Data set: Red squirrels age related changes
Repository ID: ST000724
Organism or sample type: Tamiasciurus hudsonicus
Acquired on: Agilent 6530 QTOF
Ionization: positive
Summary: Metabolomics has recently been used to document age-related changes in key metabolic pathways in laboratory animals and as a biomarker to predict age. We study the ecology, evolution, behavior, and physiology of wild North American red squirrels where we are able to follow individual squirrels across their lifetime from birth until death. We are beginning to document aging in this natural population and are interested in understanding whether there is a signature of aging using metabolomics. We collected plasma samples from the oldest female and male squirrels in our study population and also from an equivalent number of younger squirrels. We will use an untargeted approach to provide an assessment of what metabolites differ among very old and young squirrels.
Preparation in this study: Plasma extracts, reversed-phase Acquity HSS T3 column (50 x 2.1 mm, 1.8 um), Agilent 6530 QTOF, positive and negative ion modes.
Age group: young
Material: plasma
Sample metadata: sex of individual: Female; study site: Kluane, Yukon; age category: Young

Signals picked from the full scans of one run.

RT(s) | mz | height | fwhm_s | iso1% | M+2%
1556 | 129.978 | 3.5e3 | 50 | - | -
1556 | 977.762 | 2.6e3 | 15 | - | -
1556 | 169.984 | 7.9e3 | 213 | - | -
1556 | 848.706 | 3.2e3 | 6 | 66 | -
1557 | 835.679 | 8.6e3 | 25 | - | -
1557 | 214.988 | 4.0e3 | 204 | - | -
1557 | 318.953 | 2.1e3 | 16 | - | -
1557 | 475.317 | 2.5e3 | 5 | - | -
1557 | 128.956 | 2.1e3 | 3 | - | -
1558 | 909.769 | 2.3e3 | 18 | - | -
1558 | 610.541 | 2.2e3 | 6 | 41 | -
1559 | 426.794 | 3.1e3 | 15 | 56 | -
1559 | 272.948 | 2.8e3 | 24 | - | -
1559 | 475.310 | 2.6e3 | 3 | - | -
1559 | 863.681 | 2.4e3 | 12 | - | -
1559 | 144.973 | 2.3e3 | 4 | - | -
1559 | 667.609 | 2.3e3 | 9 | - | -
1559 | 704.628 | 2.1e3 | 35 | - | -
1560 | 176.953 | 6.4e3 | 211 | - | -
1560 | 851.711 | 3.6e3 | 37 | - | -
1560 | 506.424 | 2.6e3 | 3 | - | -
1560 | 760.592 | 2.2e3 | 15 | - | -
1560 | 836.651 | 7.8e3 | 7 | 51 | 48
1561 | 968.767 | 3.8e3 | 15 | - | -
1561 | 138.972 | 5.1e3 | 213 | - | -
1561 | 955.772 | 2.9e3 | 17 | - | -
1562 | 715.553 | 2.3e3 | 6 | - | -
1562 | 318.952 | 2.1e3 | 37 | - | -
1563 | 666.612 | 4.2e3 | 6 | - | -
1563 | 129.030 | 2.2e3 | 19 | - | -
1563 | 697.587 | 1.1e4 | 119 | - | -
1563 | 969.768 | 2.5e3 | 16 | - | -
1563 | 304.944 | 2.2e3 | 10 | - | -
1564 | 665.519 | 4.4e3 | 8 | - | -
1564 | 932.775 | 4.0e3 | 28 | - | -
1564 | 305.019 | 3.6e3 | 104 | - | -
1564 | 64.016 | 3.4e3 | 176 | - | -
1565 | 799.670 | 5.2e3 | 9 | 59 | -
1565 | 852.715 | 2.2e3 | 28 | - | -
1566 | 977.761 | 2.9e3 | 35 | - | -
1566 | 185.110 | 3.4e3 | 13 | - | -
1566 | 914.788 | 2.4e3 | 33 | - | -
1567 | 894.747 | 6.1e3 | 77 | - | -
1567 | 837.664 | 3.1e3 | 8 | - | -
1567 | 144.066 | 2.6e3 | 23 | - | -
1567 | 937.754 | 2.7e3 | 60 | - | -
1567 | 915.770 | 2.5e3 | 22 | 55 | -
1569 | 893.736 | 8.2e3 | 39 | - | -
1569 | 895.746 | 3.2e3 | 36 | - | -
1569 | 509.365 | 3.0e3 | 5 | 42 | -
1569 | 701.556 | 7.0e3 | 24 | 51 | -
1569 | 453.336 | 2.4e3 | 98 | - | -
1569 | 878.785 | 2.1e3 | 10 | - | -
1570 | 869.691 | 2.3e3 | 8 | - | -
1570 | 667.614 | 2.1e3 | 20 | 39 | -
1570 | 927.748 | 6.5e3 | 72 | - | -
1570 | 922.774 | 3.3e3 | 84 | 89 | -
1571 | 616.570 | 2.5e3 | 3 | - | -
1571 | 187.984 | 2.5e3 | 78 | - | -
1571 | 909.778 | 2.1e3 | 9 | - | -
1572 | 664.595 | 4.1e3 | 8 | 47 | -
1572 | 601.520 | 3.1e3 | 9 | 48 | -
1572 | 144.970 | 2.5e3 | 7 | - | -
1572 | 636.558 | 7.4e3 | 6 | 41 | 13
1572 | 867.710 | 2.5e3 | 28 | 72 | -
1572 | 619.525 | 2.2e3 | 6 | 51 | -
1573 | 564.416 | 3.2e3 | 5 | 47 | -
1573 | 188.979 | 2.9e3 | 153 | - | -
1573 | 547.389 | 4.3e3 | 5 | - | -
1573 | 592.446 | 3.3e3 | 5 | 60 | -
1574 | 748.622 | 4.1e3 | 8 | - | -
1575 | 749.615 | 2.2e3 | 8 | - | -
1576 | 475.314 | 3.0e3 | 18 | 35 | -
1576 | 824.651 | 2.1e3 | 4 | - | -
1576 | 272.948 | 2.6e3 | 23 | - | -
1577 | 730.577 | 3.8e3 | 7 | 66 | -
1577 | 653.482 | 2.9e3 | 5 | 47 | -
1577 | 873.704 | 3.1e3 | 16 | - | -
1578 | 932.762 | 4.1e3 | 15 | - | -
1578 | 802.634 | 6.6e3 | 9 | 58 | 22
1579 | 158.999 | 3.3e3 | 47 | - | -
1580 | 707.571 | 2.8e3 | 50 | - | -
1580 | 692.629 | 2.1e3 | 27 | - | -
1581 | 185.111 | 3.3e3 | 25 | - | -
1581 | 637.489 | 3.2e3 | 6 | 52 | -
1581 | 698.593 | 3.9e3 | 137 | - | -
1582 | 139.982 | 2.9e3 | 38 | - | -
1583 | 928.760 | 4.8e3 | 71 | - | -
1583 | 702.586 | 2.9e3 | 6 | - | -
1584 | 904.801 | 5.4e3 | 31 | - | -
1584 | 931.531 | 2.3e3 | 28 | 61 | -
1584 | 627.537 | 3.9e3 | 128 | - | -
1585 | 689.571 | 4.4e3 | 15 | - | -
1585 | 717.553 | 2.5e3 | 10 | - | -
1585 | 701.592 | 5.0e3 | 15 | 52 | -
1585 | 923.012 | 2.4e3 | 91 | - | -
1586 | 685.581 | 2.2e3 | 12 | - | -
1587 | 158.998 | 3.4e3 | 18 | - | -
1587 | 128.984 | 2.1e3 | 4 | - | -
1588 | 910.779 | 2.5e3 | 30 | - | -
